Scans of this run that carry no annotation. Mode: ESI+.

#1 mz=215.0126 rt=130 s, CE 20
72.080 100
44.048 18
42.033 17
58.064 11
41.038 7
128.068 7
70.063 6
56.049 6
42.042 4
122.057 3
169.131 3
114.057 3
112.075 3
84.078 3
59.073 2
134.058 2
172.056 2
55.054 2
140.017 2
45.032 2
55.040 2
125.022 1
172.132 1

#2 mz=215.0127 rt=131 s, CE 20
72.080 100
44.049 18
58.064 11
57.057 8
42.033 8
70.064 5
56.049 4
197.091 2
67.041 2
96.067 2
82.062 2
151.082 2
138.056 2
59.000 1
57.033 1
73.084 1
172.129 1
153.100 1
169.131 1
178.086 1
172.089 1
72.043 1
55.053 1

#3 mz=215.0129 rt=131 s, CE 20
72.080 100
44.049 14
70.065 13
42.032 9
56.049 4
58.065 3
55.054 2
73.076 2
60.044 2
96.077 2
73.085 1
150.087 1
169.097 1
196.092 1
155.081 1
175.142 1
74.060 1

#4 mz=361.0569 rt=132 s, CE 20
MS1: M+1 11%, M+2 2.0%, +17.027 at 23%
169.033 100
141.039 13
152.006 11
126.028 11
43.029 7
170.036 6
55.028 4
70.039 4
98.032 2
111.004 1
127.025 1
151.022 1
124.012 1
153.009 1
139.000 1
44.012 1

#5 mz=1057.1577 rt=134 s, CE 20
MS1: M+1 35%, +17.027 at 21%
169.033 100
337.059 49
505.086 34
361.057 15
529.081 9
170.037 8
506.088 8
338.062 4
673.112 4
697.108 4
337.082 2
362.059 2
530.087 1
674.114 1
721.109 1
841.132 1
553.079 1
141.041 1
507.093 1

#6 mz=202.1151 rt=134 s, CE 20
46.065 100
160.060 30
71.058 28
70.063 27
43.053 20
84.079 19
114.054 16
42.033 15
71.049 13
62.057 12
55.029 10
86.096 10
41.050 9
140.051 9
158.128 9
185.104 9
55.055 8
85.027 8
68.051 8
72.078 7
72.043 7
138.103 7
142.047 7
184.107 6
41.040 6
45.032 6
161.064 6
186.073 6
57.070 6
84.043 5
159.129 4
71.069 4
44.125 3
43.028 3
68.625 3

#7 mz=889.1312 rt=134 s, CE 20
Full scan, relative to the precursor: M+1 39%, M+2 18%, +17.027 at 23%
169.033 100
337.059 22
361.057 15
170.035 6
505.087 6
141.039 4
210.057 3
673.109 3
506.087 3
697.106 2
338.061 2
362.063 1
175.067 1
533.214 1
175.021 1
342.178 1
327.051 1

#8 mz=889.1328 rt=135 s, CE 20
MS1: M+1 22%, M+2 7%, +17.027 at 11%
169.033 100
337.058 22
361.058 18
170.037 7
505.083 7
529.084 2
697.106 2
506.096 2
362.063 2
338.061 2
673.117 2
445.146 1
698.112 1
339.066 1
530.079 1
211.061 1
215.012 1
174.019 1
139.002 1

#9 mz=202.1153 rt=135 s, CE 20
71.060 100
46.065 87
41.038 37
44.049 27
70.064 27
160.060 21
84.043 15
62.060 11
41.045 10
68.048 9
58.083 8
55.053 8
158.129 8
58.067 8
56.050 7
72.044 7
56.036 7
86.092 7
60.079 7
55.027 6
86.058 6
115.038 6
186.076 6
51.022 5
202.116 5
71.447 2
69.032 1

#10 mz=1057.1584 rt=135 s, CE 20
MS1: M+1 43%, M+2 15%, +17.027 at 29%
169.033 100
337.059 45
505.084 28
361.058 12
673.112 6
529.084 6
506.089 4
170.038 3
338.061 3
210.057 2
721.111 2
362.059 2
530.088 2
722.109 1
337.081 1
553.081 1
674.111 1
215.012 1
339.062 1
841.136 1
698.108 1

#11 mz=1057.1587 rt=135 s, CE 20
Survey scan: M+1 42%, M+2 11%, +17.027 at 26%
169.033 100
337.059 50
505.084 25
361.057 10
529.084 7
338.062 6
506.087 5
673.114 4
170.035 4
674.111 3
362.058 2
697.104 2
193.033 2
721.110 1
100.072 1
841.130 1
192.099 1

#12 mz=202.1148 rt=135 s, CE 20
46.065 100
71.059 66
71.048 51
41.038 38
62.059 30
44.049 26
70.063 16
85.063 15
46.074 15
138.050 13
69.035 13
41.049 12
56.036 12
57.044 12
202.117 12
109.027 11
124.111 10
158.022 10
58.065 10
57.069 10
55.015 10
57.032 9
68.048 9
142.093 9
184.103 9
58.994 9
112.074 8
128.069 8
96.043 8
142.019 8
187.086 6
67.052 5
160.060 5
46.101 2

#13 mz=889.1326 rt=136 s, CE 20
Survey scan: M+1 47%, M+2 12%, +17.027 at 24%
169.033 100
337.059 19
361.057 12
505.083 5
170.037 5
338.061 4
171.035 2
697.107 1
673.106 1
341.036 1
362.060 1
506.089 1
169.071 1
721.104 1

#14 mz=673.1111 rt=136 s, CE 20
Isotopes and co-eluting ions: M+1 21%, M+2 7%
169.033 100
337.058 10
338.054 7
337.077 5
169.057 4
257.048 4
339.065 4
153.009 3
141.039 3
166.071 3
644.268 3
437.972 2

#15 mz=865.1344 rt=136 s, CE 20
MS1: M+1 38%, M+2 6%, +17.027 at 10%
169.034 100
505.086 27
333.078 24
171.034 23
337.057 18
199.080 18
476.125 17
416.988 15
137.042 14
292.098 14
341.081 12
378.082 12
529.081 12
285.013 12
475.236 11
245.093 10
383.043 10
479.230 10
605.987 10
493.208 10
532.184 8
426.852 6
697.096 5
169.137 5
431.494 4
61.948 4
148.147 4
148.997 4
157.863 4
402.739 4
514.287 4
531.263 4
542.882 4
547.962 4
602.358 4
606.891 4

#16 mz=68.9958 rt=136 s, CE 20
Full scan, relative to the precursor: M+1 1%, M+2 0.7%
41.002 100
68.997 94
53.012 26
42.034 26
44.027 7
44.996 6
40.665 5
41.929 5
42.117 5
42.431 5
47.868 5
51.628 5
51.884 5
52.617 5
61.982 5

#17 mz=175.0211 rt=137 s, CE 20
43.017 100
68.996 40
55.016 32
129.018 15
87.018 11
69.005 6
69.018 5

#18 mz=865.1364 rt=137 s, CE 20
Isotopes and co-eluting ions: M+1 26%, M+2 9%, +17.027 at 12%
169.035 100
210.058 29
505.088 24
337.061 22
198.128 20
298.071 20
137.044 19
337.048 18
171.037 18
318.197 17
396.105 16
114.052 16
170.028 16
269.145 16
673.109 16
147.028 14
258.110 13
169.131 13
130.044 9
210.076 9
446.015 7
527.058 6
40.976 4
59.080 4
72.912 4
90.910 4
204.764 4
206.802 4
215.850 4
229.831 4
230.208 4
250.156 4
279.936 4
452.779 4
494.776 4
520.110 4

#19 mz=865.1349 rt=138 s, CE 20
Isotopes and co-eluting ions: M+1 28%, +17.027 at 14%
169.033 100
210.057 34
298.074 27
346.123 27
212.051 25
213.072 25
337.060 23
130.048 22
207.042 20
175.019 20
473.094 18
673.104 17
337.080 16
296.110 16
841.154 15
422.995 14
222.007 14
361.057 14
505.084 11
339.066 10
397.142 10
94.885 5
108.037 5
231.206 5
237.147 5
243.835 5
247.763 5
262.075 5
440.232 5
463.652 5
511.074 5
518.487 5
520.225 5
523.783 5
533.228 5
552.024 5

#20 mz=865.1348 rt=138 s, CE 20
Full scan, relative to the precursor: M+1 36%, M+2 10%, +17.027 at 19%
169.033 100
114.059 34
193.035 31
516.713 31
505.083 30
338.062 29
694.090 26
202.004 17
215.014 17
697.112 16
110.034 13
405.089 11
341.023 8
440.166 6
40.968 5
60.050 5
78.112 5
92.052 5
107.046 5
124.065 5
166.915 5
168.870 5
192.996 5
204.858 5
212.922 5
252.236 5
491.903 5
495.451 5
501.184 5
532.582 5
536.718 5
537.505 5
554.338 5
564.330 5
564.420 5
568.171 5

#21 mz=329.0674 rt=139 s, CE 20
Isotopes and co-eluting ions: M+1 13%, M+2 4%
137.043 100
138.043 10
110.036 10
120.037 10
136.072 7
84.042 7
55.933 6
55.028 5
137.081 4
284.152 3
124.073 2
45.022 1
85.979 1
169.913 1
173.091 1
194.196 1
199.877 1
211.165 1
214.172 1
218.964 1
228.138 1
230.194 1
234.925 1
239.929 1
279.762 1
285.024 1
298.315 1
299.973 1
305.311 1
318.290 1

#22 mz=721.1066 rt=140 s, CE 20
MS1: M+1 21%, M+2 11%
169.033 100
361.052 83
360.134 22
219.942 18
152.007 17
422.998 12
384.040 11
168.990 10
319.011 10
529.078 10
387.200 10
171.038 6
384.183 5
215.012 3
63.920 3
108.098 3
120.907 3
176.069 3
212.157 3
244.783 3
253.175 3
256.764 3
308.063 3
330.162 3
364.142 3
384.243 3
389.750 3
405.352 3
453.853 3
479.048 3
507.952 3
508.437 3
524.208 3
560.904 3
570.342 3
582.929 3

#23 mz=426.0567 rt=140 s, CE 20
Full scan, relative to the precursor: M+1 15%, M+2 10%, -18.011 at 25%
55.016 100
289.024 84
225.030 81
211.067 72
45.033 71
364.058 71
57.033 65
126.985 57
146.018 57
305.037 57
365.060 54
144.006 52
243.037 52
108.042 50
131.990 50
261.032 49
238.073 47
289.044 46
117.995 45
318.049 43
98.026 43
116.013 43
112.018 41
140.013 40
129.014 39
136.037 39
280.015 37
73.027 36
142.010 36
56.049 35
170.028 34
154.005 33
105.000 32
209.055 32
113.999 31
245.055 31

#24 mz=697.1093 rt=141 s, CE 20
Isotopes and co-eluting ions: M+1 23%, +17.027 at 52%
169.035 100
175.069 32
337.061 30
191.022 26
176.052 23
193.024 23
232.981 22
201.951 21
289.125 18
170.038 15
286.135 11
42.931 6
44.926 6
73.007 6
102.036 6
133.027 6
137.884 6
140.959 6
146.857 6
170.939 6
275.995 6
304.718 6
317.200 6
331.351 6
341.940 6
369.869 6
393.432 6
410.275 6
436.332 6
465.326 6
468.185 6
468.249 6
479.378 6
502.715 6
556.212 6
557.191 6

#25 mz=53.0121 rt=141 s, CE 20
53.001 100
53.013 67
53.997 22
54.012 21
52.654 6
56.594 6
65.311 6
67.294 6
68.069 6
71.185 6
76.212 6
76.241 6
79.979 6
83.885 6
88.374 6
94.493 6
232.508 6
274.446 6
312.582 6
320.456 6
324.339 6
327.548 6
336.146 6
342.655 6
380.208 6
385.658 6
389.582 6
405.495 6
414.866 6
437.019 6
464.363 6
516.378 6
532.764 6
539.292 6
558.491 6
567.890 6

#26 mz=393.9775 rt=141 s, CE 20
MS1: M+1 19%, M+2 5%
223.065 100
97.025 95
55.935 86
119.951 79
151.026 77
138.052 75
71.929 73
105.932 71
241.983 66
56.050 62
126.053 62
143.985 62
226.008 62
90.946 54
84.041 46
205.950 29
48.010 16
64.930 16
73.935 16
91.102 16
143.972 16
145.917 16
166.980 16
171.214 16
177.205 16
186.153 16
198.196 16
218.072 16
261.831 16
280.044 16
291.004 16
303.118 16
330.165 16
346.793 16
377.803 16

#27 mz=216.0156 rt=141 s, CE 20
72.080 100
44.048 13
42.034 5
57.056 5
88.022 3
70.063 2
56.047 2
175.116 2
72.048 2
170.079 2
72.150 1

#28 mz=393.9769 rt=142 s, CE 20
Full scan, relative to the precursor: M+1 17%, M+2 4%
71.940 100
111.001 90
110.059 67
68.047 63
126.052 62
161.967 57
105.934 52
142.991 45
350.143 42
55.933 33
185.026 30
78.067 15
90.898 15
125.079 15
141.103 15
248.728 15
282.044 15
330.088 15
340.384 15
353.209 15
358.028 15
381.650 15
388.262 15

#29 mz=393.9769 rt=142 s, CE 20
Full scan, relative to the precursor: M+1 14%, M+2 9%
129.048 100
138.999 89
213.102 75
187.104 68
89.937 67
157.011 62
166.069 61
227.063 60
143.987 58
235.111 54
352.177 43
125.960 40
359.085 40
214.987 38
125.044 29
122.025 26
218.069 18
155.177 14
87.902 12
116.114 12
143.015 12
153.112 12
159.180 12
163.103 12
171.824 12
204.135 12
212.899 12
229.929 12
235.875 12
236.196 12
254.136 12
296.781 12
297.360 12
304.257 12
322.787 12
344.228 12

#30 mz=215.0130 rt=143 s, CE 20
72.080 100
44.049 12
42.033 7
70.063 6
56.050 5
73.081 4
45.051 2
125.004 2
41.039 2
155.044 2
122.057 2
86.058 2
80.049 1
87.042 1
150.065 1
42.044 1
169.113 1
74.653 1
152.073 1
57.057 1

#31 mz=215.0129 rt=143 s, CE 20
72.080 100
44.049 7
42.034 6
73.082 4
56.049 4
57.057 3
67.054 2
45.046 2
70.066 1
71.067 1
168.007 1
44.012 1
198.105 1

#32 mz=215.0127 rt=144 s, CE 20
72.080 100
70.064 8
42.033 8
73.083 6
44.049 6
71.066 2
150.061 2
122.027 1
57.057 1
173.110 1
134.005 1
188.088 1

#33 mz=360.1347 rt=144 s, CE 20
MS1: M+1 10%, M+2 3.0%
169.033 100
56.049 24
141.039 14
152.006 10
170.036 5
270.105 4
126.026 4
223.068 4
294.103 3
55.027 3
43.028 3
139.046 3
324.116 3
68.997 2
119.034 2
175.019 2
177.062 2
98.035 2
111.005 2
129.100 2
325.096 2
114.027 2
344.184 1
61.026 1
120.042 1
142.051 1
157.010 1
129.015 1
55.016 1
111.094 1
186.001 1
137.044 1
70.039 1
170.021 1
253.073 1

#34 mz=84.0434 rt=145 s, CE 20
42.033 100
84.042 37
56.049 23
67.281 16

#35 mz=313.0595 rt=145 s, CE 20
129.062 100
45.035 96
138.050 96
138.087 86
61.011 75
55.053 74
209.125 66
156.023 63
60.051 59
57.033 53
268.112 45
194.065 36
41.083 12
46.643 12

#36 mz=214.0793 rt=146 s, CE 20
72.080 100
70.064 33
42.032 11
57.056 7
84.081 5
44.049 5
71.067 5
76.021 4
56.049 4
166.085 4
58.064 4
55.020 3
168.112 3
113.081 2
72.141 1

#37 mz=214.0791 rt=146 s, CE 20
72.080 100
70.064 38
57.056 11
68.048 9
85.083 7
132.066 6
150.102 6
58.060 6
53.037 6
42.040 5
41.038 5
73.085 4
170.989 4
152.011 4
42.033 4
143.117 3
155.040 3
42.047 2
52.027 2

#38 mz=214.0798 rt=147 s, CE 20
72.080 100
70.064 30
44.049 12
42.032 9
67.053 6
56.050 5
56.941 4
55.054 4
84.080 4
72.103 4
57.070 3
137.106 3
70.474 2
113.998 2
126.064 2
72.520 2
168.055 1

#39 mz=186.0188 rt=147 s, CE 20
43.017 100
55.016 75
57.045 74
58.994 71
43.053 46
43.032 30
173.393 11

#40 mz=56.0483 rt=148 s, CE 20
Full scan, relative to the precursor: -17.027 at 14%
41.680 100
44.151 100
54.279 100

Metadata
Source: Homo sapiens
Mass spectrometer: Bruker TIMS tof MS
Preparation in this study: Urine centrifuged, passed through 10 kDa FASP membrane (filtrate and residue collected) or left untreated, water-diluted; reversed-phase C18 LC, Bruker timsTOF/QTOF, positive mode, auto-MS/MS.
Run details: material: urine; extract: untreated raw urine; factor: Metabolite peak Area; sample source: Urine
Study: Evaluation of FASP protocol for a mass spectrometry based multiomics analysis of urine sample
